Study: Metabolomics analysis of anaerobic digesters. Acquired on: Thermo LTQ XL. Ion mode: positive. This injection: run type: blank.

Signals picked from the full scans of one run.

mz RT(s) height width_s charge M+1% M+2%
159.999 968 1.2e4 12 - - -
89.459 968 1.2e4 12 - - -
222.152 968 1.0e4 10 - - -
165.109 969 3.6e5 6 - - -
212.006 969 1.9e4 11 - - -
158.986 969 1.2e4 30 - - -
194.905 969 9.3e3 7 - - -
100.112 969 9.1e3 28 - - -
256.932 970 3.3e4 31 - - -
286.106 970 1.7e4 14 - - -
164.140 970 1.6e4 12 - - -
270.850 970 1.3e4 14 - - -
200.018 970 1.3e4 10 - - -
353.559 971 1.5e4 12 - - -
402.379 971 1.3e4 27 - - -
164.106 972 7.2e4 14 - - -
324.884 972 4.1e4 25 - - -
200.028 972 1.7e4 12 - - -
90.526 972 1.3e4 4 - - -
289.113 972 1.0e4 8 - - -
152.915 972 9.8e3 28 - - -
243.287 972 9.7e3 28 - - -
114.091 973 3.5e4 13 - - -
81.988 973 2.5e4 20 - - -
158.012 974 1.2e5 104 - - -
256.920 974 1.3e4 21 - - -
167.110 974 1.2e4 27 - - -
109.479 975 2.5e4 4 - - -
215.931 975 1.5e4 28 - - -
286.108 975 1.4e4 4 - - -
428.805 975 1.4e4 25 - - -
153.886 975 9.0e3 29 - - -
307.961 975 8.8e3 12 - - -
129.992 976 5.4e4 12 - - -
315.976 976 4.4e4 37 - - -
403.879 976 3.4e4 28 - - -
146.094 976 3.1e4 11 - - -
109.973 976 2.1e4 7 - - -
212.503 976 2.0e4 16 - - -
216.431 976 1.6e4 42 - - -
325.386 976 1.3e4 5 - - -
308.461 976 1.3e4 18 - - -
344.397 976 1.2e4 16 - - -
295.898 976 8.4e3 6 - - -
165.109 976 3.3e5 8 - - -
158.996 976 2.3e5 47 - - -
164.116 976 4.0e4 10 - - -
108.978 976 2.1e4 20 - - -
98.975 976 2.0e4 10 - - -
326.067 976 1.9e4 18 - - -
202.500 976 1.9e4 6 - - -
610.838 976 1.8e4 48 - - -
250.494 976 1.2e4 12 - - -
211.499 976 1.1e4 9 - - -
83.060 976 8.1e3 11 - - -
109.978 977 2.7e5 12 - - -
194.917 977 9.8e4 53 - - -
324.884 977 8.4e4 27 - - -
323.384 977 3.7e4 29 - - -
275.413 977 2.8e4 30 - - -
128.491 977 1.5e4 27 - - -
213.900 977 1.3e4 22 - - -
233.017 977 1.3e4 11 - - -
149.117 977 8.9e3 5 - - -
437.426 977 8.2e3 9 - - -
118.984 979 3.7e4 7 - - -
194.902 979 1.4e4 20 - - -
193.905 979 1.3e4 22 - - -
195.908 979 1.1e4 18 - - -
256.933 980 5.0e4 6 - - -
323.883 980 3.5e4 18 - - -
109.479 980 3.4e4 12 - - -
256.926 980 2.8e4 14 - - -
294.926 980 1.4e4 16 - - -
268.094 980 1.2e4 12 - - -
401.878 980 1.1e4 8 - - -
137.891 980 8.3e3 14 - - -
164.107 981 7.7e4 14 - - -
256.944 981 5.1e4 6 - - -
324.384 981 4.1e4 38 - - -
294.966 981 3.7e4 38 - - -
139.497 981 3.1e4 21 - - -
135.489 981 2.7e4 29 - - -
256.957 981 1.8e4 52 - - -
89.465 981 1.7e4 11 - - -
402.879 981 1.6e4 26 - - -
130.156 981 1.6e4 20 - - -
237.939 981 1.5e4 28 - - -
194.906 981 1.3e4 16 - - -
275.912 982 8.8e4 46 - - -
314.960 982 2.7e4 32 - - -
257.529 982 2.7e4 24 - - -
278.971 982 2.5e4 20 - - -
293.965 982 1.7e4 49 - - -
196.909 982 1.6e4 7 - - -
482.873 982 1.0e4 8 - - -
165.109 983 3.2e5 5 - - -
309.461 983 3.8e4 28 - - -
130.993 983 3.1e4 29 - - -
210.005 983 2.4e4 13 - - -
